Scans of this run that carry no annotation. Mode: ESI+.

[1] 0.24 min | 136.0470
65.0385 [8.3]
66.0334 [2.3]
67.0538 [1.5]
78.0328 [19.7]
79.0403 [16.8]
80.0485 [2.3]
92.0480 [69.6]
93.0557 [23.4]
94.0639 [100.0]
95.0635 [2.4]
96.0431 [10.9]
110.0582 [30.6]
124.0379 [1.2]

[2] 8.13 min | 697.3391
83.0491 [1.4]
295.1089 [4.7]
335.1166 [1.7]
337.0220 [10.5]
393.0859 [18.7]
394.0918 [3.2]
469.1155 [3.9]
525.1787 [24.7]
526.1841 [7.4]
581.1533 [1.4]
581.2420 [100.0]
582.2452 [25.5]
583.2449 [5.5]
637.3074 [66.8]
638.3096 [22.7]
639.3107 [4.0]
659.2850 [35.9]
660.2864 [7.6]

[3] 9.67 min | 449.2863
123.0413 [5.6]
137.0585 [5.4]
221.1181 [5.2]
391.2292 [5.2]
447.1781 [6.7]
447.2799 [6.9]
449.2891 [100.0]

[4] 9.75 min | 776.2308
223.0638 [25.8]
225.0435 [10.5]
281.0507 [10.2]
285.0097 [25.8]
299.0602 [39.7]
300.0621 [12.1]
341.0154 [11.1]
355.0691 [100.0]
356.0712 [25.4]
357.0685 [19.0]
359.0282 [37.5]
360.0269 [11.7]
361.0281 [8.0]
371.0989 [15.4]
372.1010 [10.1]
373.0858 [8.4]
429.0838 [12.6]
430.0874 [10.6]

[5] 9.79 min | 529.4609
123.0396 [5.6]
137.0528 [6.1]
165.0851 [7.7]
177.1106 [4.4]
181.0833 [6.1]
193.0846 [7.1]
197.0763 [8.4]
209.0755 [5.2]
211.0941 [5.3]
237.1024 [8.1]
255.1161 [5.2]
267.1150 [4.8]
295.1491 [4.9]
527.4456 [20.2]
529.4586 [100.0]

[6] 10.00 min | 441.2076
89.0596 [29.8]
121.0589 [45.6]
123.0419 [100.0]
133.0869 [49.1]
137.0558 [36.5]
181.0840 [82.1]
193.0826 [31.9]
197.0759 [49.1]
209.0804 [48.4]
223.0929 [58.3]
225.0745 [37.9]
237.1083 [46.0]
238.1108 [36.5]
239.1471 [46.7]
251.1206 [33.0]
255.1154 [49.5]
295.1519 [41.1]
439.2307 [47.4]

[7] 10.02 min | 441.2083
89.0581 [30.0]
123.0383 [100.0]
133.0851 [47.4]
153.0888 [32.8]
165.0919 [30.8]
179.0701 [30.4]
181.0798 [43.9]
237.1092 [66.8]
251.0844 [30.0]
251.1194 [38.3]
255.1195 [47.8]
265.1070 [31.6]
295.1479 [45.1]
309.1263 [30.8]
381.1896 [32.0]
439.2368 [45.1]
441.2143 [41.1]

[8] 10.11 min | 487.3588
123.0411 [7.7]
181.0818 [8.2]
209.0743 [12.5]
211.0938 [6.4]
227.0858 [5.5]
471.3521 [5.4]
485.3602 [5.5]
487.3585 [100.0]

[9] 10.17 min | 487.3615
121.0619 [10.2]
123.0406 [15.7]
123.0772 [6.0]
137.0560 [7.6]
181.0798 [7.4]
197.0795 [5.7]
209.0787 [5.1]
209.1127 [6.6]
237.1086 [9.8]
265.1462 [5.5]
269.1360 [5.1]
283.1144 [6.0]
487.3612 [100.0]

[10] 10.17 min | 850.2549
149.0426 [9.0]
223.0622 [24.2]
266.9976 [7.9]
281.0506 [10.5]
285.0096 [14.5]
299.0608 [39.9]
300.0657 [9.5]
341.0166 [10.6]
355.0697 [100.0]
356.0704 [33.6]
357.0659 [24.4]
359.0270 [25.6]
371.1019 [35.7]
372.1011 [16.0]
373.0815 [8.4]
429.0883 [20.9]
430.0912 [12.8]
445.1161 [11.4]

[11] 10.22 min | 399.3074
121.0608 [12.9]
122.0669 [6.2]
123.0408 [7.7]
165.0906 [8.5]
179.0641 [9.2]
183.0597 [5.5]
209.0780 [10.6]
237.1085 [8.7]
271.1550 [10.0]
338.3440 [6.6]
399.3071 [100.0]

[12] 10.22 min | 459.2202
123.0411 [17.0]
123.1151 [4.7]
138.0634 [5.9]
165.0546 [8.5]
197.0751 [7.0]
211.0900 [5.0]
329.1581 [5.3]
403.2822 [5.1]
457.3474 [100.0]

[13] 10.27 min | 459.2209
123.0390 [11.7]
123.0755 [4.8]
137.0549 [6.5]
181.0821 [6.5]
197.0780 [9.4]
238.1111 [9.7]
253.1176 [5.0]
255.1212 [7.1]
269.1346 [5.4]
313.1640 [6.1]
457.3506 [100.0]

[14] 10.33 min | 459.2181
114.0630 [8.9]
123.0395 [9.1]
137.0558 [6.4]
181.0890 [9.4]
197.0770 [5.3]
211.0943 [6.2]
457.2892 [10.7]
457.3496 [100.0]

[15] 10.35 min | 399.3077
114.0917 [4.7]
121.0616 [10.8]
123.0404 [13.7]
137.0555 [8.9]
139.1141 [4.8]
165.0896 [5.3]
177.0898 [5.8]
193.0835 [7.9]
207.0972 [7.3]
209.0777 [12.3]
267.1182 [5.2]
271.1101 [6.1]
271.1513 [4.7]
399.3071 [100.0]

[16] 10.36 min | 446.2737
121.0645 [7.3]
123.0442 [5.3]
165.0916 [12.1]
227.1263 [5.3]
233.1889 [7.4]
255.1236 [5.9]
283.1159 [6.3]
315.1773 [11.1]
443.2432 [5.2]
443.3349 [100.0]
444.3388 [44.4]

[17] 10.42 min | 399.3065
109.0990 [5.9]
121.0641 [21.1]
123.0410 [9.2]
137.0556 [8.2]
165.0877 [12.2]
209.0811 [6.3]
233.1840 [9.7]
251.1243 [5.5]
271.1534 [12.2]
399.3082 [100.0]

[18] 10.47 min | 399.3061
97.0654 [7.1]
121.0609 [12.3]
123.0368 [8.7]
123.0793 [5.2]
165.0893 [8.2]
209.0765 [6.6]
237.1083 [7.4]
271.1532 [5.5]
397.1818 [6.7]
399.3054 [100.0]

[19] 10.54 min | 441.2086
89.0560 [37.4]
121.0660 [36.1]
123.0400 [70.8]
133.0856 [100.0]
137.0564 [50.4]
153.0872 [33.5]
164.0787 [39.6]
165.0842 [51.8]
179.1088 [47.4]
181.0832 [41.3]
197.0771 [70.0]
209.0770 [57.4]
223.0887 [52.2]
237.1091 [63.9]
251.1262 [40.9]
295.1507 [36.5]
439.2308 [41.3]

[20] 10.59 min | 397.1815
89.0584 [39.5]
121.0607 [100.0]
123.0412 [65.8]
125.0938 [51.3]
179.0674 [38.6]
183.0621 [39.0]
183.1010 [49.6]
195.1320 [34.2]
235.1283 [40.8]
249.1051 [49.6]
251.1286 [37.7]
307.1511 [48.7]
395.1791 [33.3]
395.2048 [36.0]

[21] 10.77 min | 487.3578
121.0592 [4.6]
123.0405 [8.9]
125.0181 [4.7]
133.0838 [4.3]
137.0561 [6.6]
181.0824 [5.5]
193.0854 [3.8]
197.0818 [3.8]
209.0760 [3.8]
255.1188 [5.6]
277.2119 [4.0]
297.1261 [4.9]
485.2768 [6.8]
487.3594 [100.0]

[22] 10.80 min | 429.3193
123.0390 [11.0]
209.0806 [8.4]
238.1128 [5.2]
429.3152 [100.0]

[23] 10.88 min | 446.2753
121.0622 [14.0]
139.0766 [6.9]
181.0826 [7.1]
195.1024 [5.5]
209.0766 [6.6]
233.1904 [5.7]
389.2346 [6.2]
443.3322 [100.0]
444.3352 [64.2]

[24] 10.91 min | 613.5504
123.0396 [6.4]
179.0687 [4.1]
181.0800 [6.5]
195.0985 [3.6]
197.0780 [4.6]
209.0750 [5.9]
237.1023 [5.4]
309.1340 [3.7]
415.2527 [4.7]
611.2934 [2.9]
611.3779 [2.9]
611.5231 [16.1]
613.5541 [100.0]

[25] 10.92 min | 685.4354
685.4350 [100.0]

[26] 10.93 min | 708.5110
209.0751 [2.3]
301.1309 [1.9]
439.2026 [15.5]
440.2071 [2.2]
495.2652 [84.6]
496.2701 [24.7]
497.2698 [3.9]
551.3293 [100.0]
552.3318 [45.4]
553.3354 [4.6]
607.3898 [98.9]
608.3941 [42.0]
609.4017 [8.7]
663.4539 [82.1]
664.4570 [37.0]
665.4588 [7.3]
687.4704 [2.5]
708.5123 [20.7]

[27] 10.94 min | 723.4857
439.2038 [3.9]
440.1979 [1.4]
495.2648 [19.5]
496.2664 [6.1]
497.2733 [1.3]
551.3281 [21.2]
552.3310 [7.7]
607.3903 [25.1]
608.3936 [8.3]
609.3975 [2.0]
663.4534 [13.8]
664.4546 [6.4]
665.4559 [1.3]
685.3297 [1.2]
685.4351 [100.0]
686.4376 [28.7]
687.4423 [2.8]
703.4563 [1.5]

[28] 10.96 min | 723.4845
123.0416 [2.5]
179.0696 [2.1]
439.1984 [2.5]
495.2644 [17.2]
496.2657 [7.2]
551.3293 [16.0]
552.3323 [7.7]
553.3261 [1.8]
607.3905 [21.6]
608.3943 [6.7]
609.4019 [4.1]
663.4564 [11.0]
664.4553 [4.7]
685.4340 [100.0]
686.4391 [30.1]
687.4373 [2.3]
721.4488 [1.5]
721.5073 [2.1]

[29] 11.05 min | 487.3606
123.0413 [7.2]
177.0895 [3.5]
181.0807 [4.2]
209.0760 [3.1]
261.1327 [3.1]
267.1187 [4.1]
279.1634 [2.9]
283.1137 [2.9]
485.3967 [3.4]
487.3596 [100.0]

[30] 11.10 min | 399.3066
123.0388 [10.6]
165.0871 [5.4]
183.0582 [6.2]
209.0785 [9.9]
223.0932 [6.7]
397.2917 [5.9]
399.3077 [100.0]

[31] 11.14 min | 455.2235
123.0407 [100.0]
137.0536 [68.9]
177.0488 [36.4]
181.0837 [71.8]
193.0850 [47.4]
195.1026 [51.2]
209.0792 [84.7]
221.0762 [38.3]
221.1152 [63.6]
235.1290 [45.9]
239.0810 [46.4]
295.1518 [51.2]
453.2271 [36.8]

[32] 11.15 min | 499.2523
123.0400 [100.0]
137.0567 [42.9]
179.0654 [29.9]
179.0998 [26.7]
181.0812 [33.3]
195.0612 [22.7]
225.0718 [20.8]
235.1308 [38.7]
237.1126 [43.5]
238.1112 [20.8]
251.1247 [22.4]
253.1025 [27.7]
407.1721 [21.1]
497.2722 [29.6]
499.2516 [58.6]

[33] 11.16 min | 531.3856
123.0380 [7.5]
181.0791 [9.4]
195.0996 [8.6]
209.0742 [4.7]
237.1088 [6.1]
251.1252 [5.0]
255.1198 [7.4]
529.3079 [6.7]
529.3761 [6.0]
529.4636 [5.0]
531.3855 [100.0]

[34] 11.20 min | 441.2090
123.0408 [100.0]
179.0671 [28.3]
181.0819 [55.7]
209.0776 [48.3]
237.1100 [30.0]
251.1208 [35.7]
261.1229 [33.0]
307.1494 [34.0]
439.2152 [29.7]

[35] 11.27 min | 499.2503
123.0401 [89.1]
124.0437 [35.2]
179.0694 [35.9]
179.1030 [46.5]
181.0823 [100.0]
183.0569 [31.2]
193.0836 [29.7]
195.0995 [36.7]
197.0765 [51.2]
209.0760 [32.8]
255.1180 [39.1]
267.0917 [30.1]
267.1226 [33.6]
497.2086 [33.2]
499.2441 [33.2]

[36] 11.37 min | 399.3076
121.0630 [5.8]
123.0402 [13.5]
165.0894 [5.6]
183.0626 [4.4]
209.0771 [14.8]
237.1102 [6.0]
399.3075 [100.0]

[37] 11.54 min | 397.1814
121.0658 [61.2]
165.0870 [55.2]
181.0836 [64.3]
190.8407 [72.7]
193.0851 [74.6]
195.1217 [52.1]
237.1103 [100.0]
267.1208 [46.1]
271.1520 [78.8]
395.2171 [77.6]

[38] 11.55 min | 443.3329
123.0389 [6.5]
137.0575 [6.7]
177.0847 [3.8]
181.0847 [6.8]
235.1290 [4.0]
237.1084 [8.1]
255.1161 [4.6]
443.3318 [100.0]

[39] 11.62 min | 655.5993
121.0591 [4.3]
123.0384 [8.0]
179.0661 [4.3]
181.0831 [6.9]
197.0757 [5.2]
223.0913 [4.9]
237.1092 [4.8]
351.1805 [5.4]
653.3191 [4.3]
655.6004 [100.0]

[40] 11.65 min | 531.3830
123.0397 [12.2]
163.0727 [5.3]
181.0814 [7.6]
209.0743 [4.9]
211.0960 [4.3]
237.1044 [5.7]
267.1274 [4.7]
311.1429 [5.3]
529.2647 [4.5]
529.4150 [8.1]
531.3855 [100.0]

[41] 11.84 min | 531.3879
123.0417 [11.4]
181.0828 [7.0]
197.0760 [6.9]
237.1145 [11.2]
529.4106 [5.1]
529.4520 [6.5]
531.3859 [100.0]

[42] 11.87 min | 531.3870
97.0676 [5.4]
123.0439 [12.6]
138.0641 [6.2]
195.0986 [6.2]
197.0790 [6.6]
209.0775 [5.9]
223.0973 [6.8]
269.1328 [5.9]
281.1320 [4.6]
529.3298 [4.9]
529.3762 [7.1]
529.4246 [6.2]
529.4692 [6.9]
531.3853 [100.0]

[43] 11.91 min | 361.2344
191.0669 [3.7]
249.1070 [10.1]
361.2338 [100.0]

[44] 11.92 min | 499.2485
123.0406 [100.0]
125.0199 [28.2]
164.0772 [49.1]
177.0865 [26.1]
181.0826 [67.3]
183.0626 [37.1]
193.0838 [36.8]
195.0968 [30.9]
223.0895 [51.9]
237.1057 [74.9]
251.1232 [26.1]
253.1042 [47.1]
295.1501 [29.9]
307.1505 [27.8]
369.1838 [27.8]
497.2854 [35.7]
499.2520 [32.0]

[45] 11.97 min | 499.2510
123.0398 [100.0]
123.0788 [30.7]
139.0738 [36.3]
177.0861 [42.2]
179.0672 [34.6]
179.1024 [34.0]
181.0819 [45.9]
193.0862 [34.3]
209.0790 [52.5]
221.1133 [59.1]
237.1086 [73.6]
238.1105 [27.7]
255.1169 [51.2]
295.1485 [28.1]
310.1685 [29.4]
497.2469 [29.1]
497.2816 [42.6]
499.2467 [30.7]

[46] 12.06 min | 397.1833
121.0614 [53.9]
123.0401 [81.1]
177.0894 [41.0]
179.0678 [54.8]
197.0802 [66.4]
209.0785 [100.0]
223.0911 [39.6]
235.0929 [43.3]
235.1291 [46.5]
395.2018 [46.1]
397.1859 [55.8]

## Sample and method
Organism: Homo sapiens
Acquired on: maXis
Treatment: shipping simulation
Material: urine
Data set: Urine Storage Study 5.16.22
